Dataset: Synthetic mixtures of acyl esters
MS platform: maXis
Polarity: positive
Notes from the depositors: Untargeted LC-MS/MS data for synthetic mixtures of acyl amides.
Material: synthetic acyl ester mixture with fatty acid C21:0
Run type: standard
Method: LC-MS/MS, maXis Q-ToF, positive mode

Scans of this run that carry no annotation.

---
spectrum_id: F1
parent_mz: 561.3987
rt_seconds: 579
mz: [255.128, 559.381, 561.397]
intensity: [5, 6, 100]

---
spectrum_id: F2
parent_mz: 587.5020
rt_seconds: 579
mz: [305.244, 587.507]
intensity: [23, 100]

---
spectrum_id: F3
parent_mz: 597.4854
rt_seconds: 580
mz: [195.099, 219.096, 235.094, 235.128, 253.102, 269.132, 271.166, 371.290, 372.294, 595.324, 595.519, 597.486]
intensity: [5, 4, 7, 5, 5, 4, 11, 81, 25, 4, 4, 100]

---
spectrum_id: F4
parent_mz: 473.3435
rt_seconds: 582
mz: [209.077, 471.281, 471.358, 473.344]
intensity: [6, 4, 6, 100]

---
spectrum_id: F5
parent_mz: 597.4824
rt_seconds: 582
mz: [177.089, 195.100, 221.109, 271.165, 293.131, 329.163, 337.165, 371.251, 371.290, 372.292, 595.337, 595.376, 595.504, 597.481]
intensity: [6, 7, 6, 13, 6, 6, 6, 7, 74, 24, 6, 6, 7, 100]

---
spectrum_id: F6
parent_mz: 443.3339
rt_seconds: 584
mz: [181.085, 255.120, 311.147, 441.317, 443.333]
intensity: [4, 2, 2, 3, 100]

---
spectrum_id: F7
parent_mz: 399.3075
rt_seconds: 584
mz: [197.080, 209.079, 399.307]
intensity: [7, 8, 100]

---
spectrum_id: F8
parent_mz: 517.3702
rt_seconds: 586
mz: [515.247, 515.354, 517.371]
intensity: [3, 13, 100]

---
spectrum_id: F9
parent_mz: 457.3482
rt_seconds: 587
mz: [249.116, 455.326, 457.351]
intensity: [4, 4, 100]

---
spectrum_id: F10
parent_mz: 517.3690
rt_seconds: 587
mz: [515.360, 517.369]
intensity: [10, 100]

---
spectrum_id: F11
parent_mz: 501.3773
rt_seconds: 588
mz: [195.099, 237.110, 239.127, 265.100, 501.373]
intensity: [7, 4, 5, 3, 100]

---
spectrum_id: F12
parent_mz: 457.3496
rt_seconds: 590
mz: [181.083, 269.133, 457.349]
intensity: [3, 4, 100]

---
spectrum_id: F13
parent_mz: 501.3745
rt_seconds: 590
mz: [183.070, 195.097, 235.132, 237.106, 445.368, 499.356, 501.375]
intensity: [5, 4, 5, 6, 4, 5, 100]

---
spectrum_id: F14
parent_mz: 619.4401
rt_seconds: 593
mz: [277.177, 540.009, 617.422, 619.439]
intensity: [3, 5, 5, 100]

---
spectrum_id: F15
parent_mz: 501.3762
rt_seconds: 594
mz: [181.083, 501.378]
intensity: [6, 100]

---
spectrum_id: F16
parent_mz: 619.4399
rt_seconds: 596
mz: [235.125, 237.081, 455.982, 477.978, 540.007, 558.018, 617.367, 617.417, 619.440]
intensity: [3, 3, 3, 3, 6, 4, 4, 3, 100]

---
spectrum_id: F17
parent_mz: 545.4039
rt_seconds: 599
mz: [233.115, 543.382, 545.404]
intensity: [3, 4, 100]

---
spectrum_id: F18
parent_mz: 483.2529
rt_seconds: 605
mz: [181.083, 193.081, 209.081, 221.111, 235.128, 237.111, 253.101, 255.120, 481.241, 483.255]
intensity: [100, 71, 47, 38, 63, 58, 44, 56, 84, 43]

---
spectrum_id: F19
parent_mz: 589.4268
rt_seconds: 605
mz: [293.137, 325.118, 587.426, 587.509, 589.430]
intensity: [3, 3, 5, 4, 100]

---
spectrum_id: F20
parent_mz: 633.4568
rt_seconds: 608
mz: [181.086, 195.103, 279.128, 329.154, 343.176, 630.518, 630.570, 631.448, 633.453]
intensity: [6, 5, 7, 5, 5, 5, 5, 7, 100]

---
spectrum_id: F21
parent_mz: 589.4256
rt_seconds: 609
mz: [347.162, 587.422, 589.428]
intensity: [4, 11, 100]

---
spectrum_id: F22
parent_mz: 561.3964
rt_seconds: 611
mz: [237.110, 559.385, 559.426, 561.398]
intensity: [3, 12, 5, 100]

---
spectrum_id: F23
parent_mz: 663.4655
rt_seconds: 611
mz: [321.164, 352.359, 601.414, 663.464]
intensity: [4, 21, 4, 100]

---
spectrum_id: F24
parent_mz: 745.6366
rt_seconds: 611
mz: [209.079, 255.130, 329.162, 339.150, 433.333, 745.638]
intensity: [8, 8, 5, 5, 18, 100]

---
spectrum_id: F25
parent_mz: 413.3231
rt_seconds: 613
mz: [183.065, 209.076, 413.324]
intensity: [10, 11, 100]

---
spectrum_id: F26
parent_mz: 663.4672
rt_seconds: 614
mz: [193.082, 307.158, 321.170, 352.359, 353.358, 661.437, 663.466]
intensity: [4, 5, 5, 39, 5, 6, 100]

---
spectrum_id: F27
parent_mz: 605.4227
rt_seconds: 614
mz: [147.120, 161.130, 245.229, 263.236, 280.269, 602.405, 602.546, 603.304, 603.407, 605.424]
intensity: [4, 4, 10, 5, 5, 5, 5, 5, 14, 100]

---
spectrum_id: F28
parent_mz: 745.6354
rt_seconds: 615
mz: [179.101, 267.121, 433.331, 434.326, 743.418, 745.634]
intensity: [5, 8, 13, 7, 5, 100]

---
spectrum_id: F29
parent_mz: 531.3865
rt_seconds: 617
mz: [223.089, 255.120, 529.364, 531.386]
intensity: [2, 4, 5, 100]

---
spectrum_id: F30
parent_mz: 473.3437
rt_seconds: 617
mz: [209.068, 471.259, 471.329, 473.345]
intensity: [4, 4, 7, 100]
